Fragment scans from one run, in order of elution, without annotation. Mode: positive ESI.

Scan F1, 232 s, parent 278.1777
91.0246 59
105.0419 48
115.0274 15
117.0434 62
129.0448 21
155.0633 39
178.0569 38
179.0654 34
191.0662 100
192.0700 18
203.0681 28
204.0743 27
205.0831 50
218.0927 65
233.1169 75
234.1203 13
251.0676 26
278.1779 29

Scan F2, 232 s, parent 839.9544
169.1133 28
189.0690 14
227.0865 26
229.1392 32
244.1143 16
263.1270 25
310.1284 25
340.1773 16
381.2062 35
409.2037 91
410.2066 22
480.2742 27
489.2322 29
508.2729 100
509.2768 34
583.3215 50
584.3242 17
607.3447 47

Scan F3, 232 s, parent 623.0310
189.0686 7
229.1389 7
289.9311 7
331.9447 9
351.9503 9
393.9653 21
413.9707 12
415.9666 13
455.9823 19
457.9801 6
475.9887 20
477.9858 36
540.0043 93
541.0087 9
558.0162 31
623.0315 100

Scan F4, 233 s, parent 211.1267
70.0313 64
72.0103 6
86.0663 12
98.0314 100
104.9844 6
112.9640 7
114.0657 15
134.9992 9
138.1039 70
140.1188 7
153.0415 13
154.0511 54
155.0563 7
155.1339 12
183.1296 49
193.0587 8
194.0991 7
211.1271 82

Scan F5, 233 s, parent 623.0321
189.0675 6
289.9316 5
291.9269 4
331.9446 10
351.9523 8
353.9469 4
373.9578 4
393.9643 21
413.9706 13
415.9662 13
455.9828 18
457.9788 6
475.9903 22
477.9853 36
540.0040 88
541.0055 10
558.0162 31
623.0314 100

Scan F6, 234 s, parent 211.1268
70.0322 65
72.0110 11
86.0658 33
92.9904 10
98.0311 61
114.0648 26
122.0578 8
138.1045 68
139.1058 8
153.0441 13
154.0517 100
155.0577 8
155.1331 16
166.1017 9
167.0391 9
183.1301 47
209.1087 8
211.1279 82

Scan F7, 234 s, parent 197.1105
70.0319 34
72.0471 13
98.0312 54
100.0479 11
124.0866 40
130.9758 5
137.0472 5
141.1140 13
149.0846 7
152.0849 6
153.0453 8
153.0789 7
153.1163 5
154.0515 100
155.0540 5
169.1117 23
180.0815 5
197.1108 41

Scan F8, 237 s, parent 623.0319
189.0682 5
289.9318 5
331.9447 10
351.9520 7
353.9475 4
393.9648 19
395.9599 4
413.9708 12
415.9675 12
455.9842 18
457.9790 4
475.9909 19
477.9861 34
478.9842 5
540.0038 90
541.0071 9
558.0155 30
623.0322 100

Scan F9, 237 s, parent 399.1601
167.0396 10
185.0517 27
186.0552 4
195.0367 5
213.0493 17
248.1041 12
266.1155 100
267.1188 21

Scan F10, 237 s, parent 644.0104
70.0325 26
116.0444 25
120.0540 22
127.0624 23
129.0774 27
155.0583 25
183.1286 31
211.1275 27
227.1004 32
229.1390 98
255.0988 100
261.1446 22
263.1262 43
283.0961 90
287.1400 35
380.1528 29
392.1866 24
644.0117 59

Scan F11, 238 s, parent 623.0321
183.1299 31
206.0389 10
211.1273 23
273.1216 39
301.1194 27
331.9454 12
351.9528 9
393.9641 22
398.1765 9
413.9711 14
415.9672 12
455.9835 21
475.9911 23
477.9860 40
540.0045 95
541.0059 9
558.0157 33
623.0318 100

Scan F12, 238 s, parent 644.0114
70.0315 38
86.0659 53
116.0429 45
120.0556 38
129.0771 53
183.1287 88
195.0924 24
211.1274 58
229.1388 100
245.1126 24
255.0983 28
263.1229 25
283.0980 31
287.1393 66
288.1429 38
505.2549 24
551.2594 71
644.0099 83

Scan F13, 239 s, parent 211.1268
70.0321 19
86.0654 7
98.0315 18
114.0646 8
138.1041 26
140.0267 7
154.0514 22
155.1322 8
167.0394 20
168.0470 5
169.0553 98
170.0575 10
183.1289 12
185.0510 11
192.0507 10
193.0578 100
194.0584 10
211.1264 27

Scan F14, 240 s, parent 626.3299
70.0318 11
116.0441 16
183.1300 78
184.1328 8
188.0263 15
206.0390 25
211.1277 53
212.1300 8
229.1388 10
273.1221 100
274.1256 16
301.1188 59
302.1210 10
326.1977 16
398.1757 20
541.0070 6
623.0322 57
624.0347 13

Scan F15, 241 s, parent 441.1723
167.0393 8
185.0522 35
186.0558 4
195.0369 7
212.0660 5
213.0488 31
248.1045 9
266.1151 59
267.1200 9
280.1323 100
281.1360 21
296.0915 12
297.0919 4
308.1292 6

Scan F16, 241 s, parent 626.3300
70.0322 9
116.0445 8
183.1299 37
188.0270 8
206.0386 13
211.1270 25
229.1389 7
273.1224 47
274.1256 8
301.1183 29
302.1190 6
326.1982 7
398.1763 8
541.0067 13
559.0192 4
623.0314 100
624.0332 22

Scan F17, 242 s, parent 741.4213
183.1303 6
211.1265 6
227.1018 9
229.1396 6
231.1553 5
255.0994 48
256.1028 8
283.0959 93
284.0992 19
380.1530 100
381.1560 24
465.2451 9
493.2415 23
494.2418 10

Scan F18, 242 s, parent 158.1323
74.9774 10
82.9486 14
83.9817 5
92.9902 43
105.0404 7
112.0010 35
112.9631 23
115.0260 20
116.0232 6
117.0327 9
121.0098 12
130.0402 100
130.9740 7
131.0473 9
132.0564 21
143.0512 19
148.9902 5
158.1337 12

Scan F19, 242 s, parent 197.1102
70.0320 32
72.0483 16
98.0311 77
100.0467 9
107.0345 7
108.0397 20
124.0869 54
125.0909 6
141.1149 17
152.0839 8
153.0445 5
154.0512 100
155.0507 10
169.1126 41
170.1146 10
180.0820 7
195.0937 7
197.1104 57

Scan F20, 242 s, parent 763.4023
70.0329 19
86.0645 17
127.0617 13
147.0536 19
169.1132 19
189.0681 16
197.1099 13
229.1388 22
244.1151 94
245.1159 16
263.1250 17
326.1975 14
422.2631 18
440.2486 17
463.2842 17
664.3290 18
745.3879 12
763.4007 100

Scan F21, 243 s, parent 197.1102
70.0323 32
72.0477 20
98.0316 67
100.0482 13
108.0412 20
124.0861 40
126.0046 5
126.0557 7
137.0466 10
141.1152 15
149.0864 5
153.0432 18
154.0512 100
155.0576 6
169.1152 23
180.0828 5
195.0933 5
197.1093 54

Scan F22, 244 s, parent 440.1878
70.0317 12
84.0498 10
110.0427 24
120.0543 23
136.0517 10
167.0381 11
183.1313 14
185.0520 21
211.1280 9
213.0502 30
229.1380 20
280.1318 100
281.1337 21
306.1122 13
308.1274 10
324.1252 18
325.1298 8
437.2783 7

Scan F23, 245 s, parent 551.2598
147.0539 4
185.0522 5
213.0493 9
244.1148 11
264.1000 5
280.1324 100
281.1359 21
308.1288 30
309.1323 7

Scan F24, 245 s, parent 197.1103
70.0316 44
91.0259 6
98.0315 80
99.0353 7
100.0460 21
108.0394 13
112.9672 7
124.0868 40
130.9788 7
137.0492 9
141.1148 22
153.0424 19
154.0516 100
155.0552 13
169.1130 37
180.0844 8
195.0953 7
197.1104 57

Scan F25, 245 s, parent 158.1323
74.9770 7
82.9493 8
83.9849 12
91.0264 7
92.9904 45
98.9912 15
111.9993 16
115.0283 33
117.0306 13
121.0075 10
130.0408 100
130.9780 10
131.0425 5
132.0569 16
142.0395 9
143.0475 18
148.9925 6
158.1314 7

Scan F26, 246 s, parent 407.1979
70.0319 1
84.0502 1
110.0427 1
120.0558 1
129.0773 1
136.0510 1
156.0168 1
170.0369 1
178.1134 1
197.1093 2
211.1099 1
308.1140 1
350.1270 1
351.1325 13
352.1358 4
363.2079 1
405.2237 1
407.1978 100

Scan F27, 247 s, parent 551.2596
129.0776 5
147.0534 6
185.0510 7
213.0499 6
229.1387 8
244.1139 10
280.1321 100
281.1353 21
308.1277 26
309.1318 6
549.3737 5

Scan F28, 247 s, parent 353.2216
116.0444 16
119.0587 7
130.9749 16
148.9901 8
158.0681 10
166.9579 8
167.0024 6
175.0991 8
183.1314 12
184.9682 7
185.1145 24
211.0321 7
223.0342 10
254.1044 9
259.1542 8
270.1730 9
351.2059 32
353.2222 100

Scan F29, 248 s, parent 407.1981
70.0339 1
84.0508 1
115.0611 2
116.0440 2
120.0536 3
129.0780 2
148.9883 2
169.1122 1
170.0374 1
211.1291 1
322.1280 1
350.1273 2
351.1328 14
352.1400 2
405.1642 1
405.2131 2
405.2543 3
407.1984 100

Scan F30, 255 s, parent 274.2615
70.0318 5
88.0459 5
102.0628 3
106.0586 11
130.9774 4
143.0489 2
144.0582 2
185.0828 2
187.0136 2
212.2201 3
230.2323 2
231.2353 2
256.2504 21
257.2575 3
274.2618 100

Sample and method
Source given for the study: Skin microbe isolates
Acquired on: impact HD
This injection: extract: SPE HLB, 100% MeOH elution; setting: human skin isolate; material: culture extract of skin isolate; medium: TSB
Title: Human Skin Microbiome Isolates
